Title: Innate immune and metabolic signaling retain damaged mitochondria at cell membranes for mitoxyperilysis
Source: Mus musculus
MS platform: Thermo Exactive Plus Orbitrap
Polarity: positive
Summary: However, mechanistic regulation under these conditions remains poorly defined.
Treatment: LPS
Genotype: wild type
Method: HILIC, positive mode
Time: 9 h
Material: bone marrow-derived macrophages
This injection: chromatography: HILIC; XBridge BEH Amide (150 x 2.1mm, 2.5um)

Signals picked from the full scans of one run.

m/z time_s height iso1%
125.0596 2364 2.5e5 -
139.0753 2374 3.0e5 -
99.0803 2376 2.1e5 -
547.9002 2386 3.8e5 32
165.1393 2407 3.5e5 -
269.2468 2412 1.0e6 19
289.2922 2412 3.2e5 -
177.1273 2412 2.1e5 -
133.0607 2417 2.1e5 -
286.2732 2422 6.3e5 -
115.0753 2427 5.4e5 -
101.0597 2427 4.5e5 -
81.0698 2439 2.8e5 -
62.0488 2446 2.7e5 -
272.2658 2455 8.5e5 -
129.0909 2463 2.8e5 -
151.0236 2463 2.1e5 -
125.0960 2467 3.8e5 -
208.9905 2470 2.8e5 -
227.1790 2472 2.5e5 -
161.0240 2475 4.2e5 -
288.2889 2484 1.8e6 -
69.0699 2484 2.4e5 -
119.0855 2487 7.8e5 -
265.2519 2492 3.6e5 -
96.9951 2494 2.6e5 -
61.0416 2499 3.1e5 -
168.9981 2501 7.4e5 -
118.0861 2504 2.2e6 6
155.9741 2506 1.5e6 -
173.9846 2506 7.6e5 -
109.1011 2506 5.1e5 -
76.0392 2506 4.1e5 -
74.0600 2509 2.2e6 -
87.0916 2509 1.6e6 4
123.0439 2509 5.6e5 -
165.0544 2511 1.5e6 -
161.0960 2511 1.4e6 -
119.0814 2511 9.3e5 -
75.0552 2511 6.9e5 -
203.1064 2511 4.9e5 -
137.0596 2511 4.2e5 -
85.0759 2513 2.9e6 4
101.0709 2513 1.4e6 -
189.0576 2513 1.0e6 -
83.0603 2513 1.0e6 -
103.0865 2513 7.5e5 -
89.0708 2513 6.7e5 -
126.1025 2513 6.1e5 -
128.1181 2513 4.4e5 -
147.0107 2513 4.4e5 -
87.0552 2513 3.0e5 -
191.0732 2513 2.8e5 -
114.0661 2513 2.6e5 -
229.0498 2513 2.0e5 -
165.0212 2516 1.0e6 -
194.1174 2516 3.7e5 -
253.2155 2516 3.0e5 -
271.2261 2516 2.8e5 -
297.2416 2516 2.6e5 -
279.2311 2516 2.6e5 -
255.2312 2516 2.1e5 -
98.0712 2518 1.5e6 -
179.0925 2518 8.5e5 -
84.0556 2518 3.8e5 -
140.0817 2518 2.5e5 -
123.0803 2521 5.3e5 -
100.0630 2521 5.0e5 -
85.0396 2521 4.9e5 -
99.0552 2521 4.5e5 -
72.0682 2521 3.6e5 -
111.0803 2521 3.5e5 -
81.0447 2521 2.9e5 -
123.0803 2523 7.7e5 -
100.1120 2523 4.2e5 -
121.1011 2523 2.7e5 -
181.1221 2523 2.5e5 -
123.1167 2523 2.5e5 -
135.1167 2523 2.4e5 -
137.0960 2523 2.1e5 -
151.1116 2523 2.0e5 -
399.2495 2526 1.4e6 18
276.1950 2526 1.1e6 -
149.0596 2526 8.4e5 -
195.1378 2526 2.6e5 -
191.1792 2526 2.5e5 -
171.1378 2526 2.4e5 -
227.2001 2526 2.2e5 -
291.2522 2526 2.1e5 -
199.1691 2528 9.6e5 12
111.1167 2528 5.8e5 -
158.1539 2528 5.0e5 -
163.0755 2528 4.3e5 -
228.1953 2528 3.8e5 -
336.3098 2528 3.2e5 -
388.3159 2528 3.2e5 -
330.2629 2528 2.9e5 -
304.2473 2528 2.5e5 -
172.1694 2528 2.0e5 -
149.0232 2530 2.6e6 8
279.1583 2530 8.7e5 15
208.1693 2530 4.4e5 -
205.0857 2530 3.1e5 -
324.2159 2530 2.5e5 -
219.0470 2533 9.3e5 -
290.2681 2533 5.8e5 18
236.0734 2533 3.7e5 -
288.2525 2533 2.4e5 -
115.1229 2535 2.4e5 -
113.1072 2538 5.7e5 -
184.1806 2540 2.5e5 -
239.0810 2540 2.3e5 -
111.0916 2543 1.5e6 -
125.1073 2550 1.3e6 10
122.0963 2552 2.5e6 9
238.1908 2565 5.5e5 16
367.1318 2565 2.7e5 30
210.1598 2567 4.3e5 12
172.9877 2570 2.2e5 -
154.9772 2572 4.5e5 -
197.0006 2574 2.9e5 -
790.5560 2574 2.1e5 -
209.2009 2577 6.3e5 14
195.1854 2582 1.7e6 12
199.0010 2584 7.8e5 7
210.9928 2584 6.3e5 6
139.9878 2584 2.1e5 -
196.0037 2584 2.0e5 -
181.1697 2587 1.8e6 12
229.0032 2587 3.2e5 -
274.2733 2589 1.7e6 17
184.1442 2589 4.0e5 14
280.2375 2592 2.0e5 -
167.1540 2596 2.8e6 10
246.2421 2599 8.0e5 15
266.2219 2599 3.6e5 18
153.1385 2601 2.6e6 10
242.2836 2606 9.7e5 15
218.2110 2616 4.0e5 -
284.3303 2618 2.0e5 24
252.0190 2621 4.3e5 -
181.1697 2631 5.4e5 13
167.1540 2650 1.1e6 11
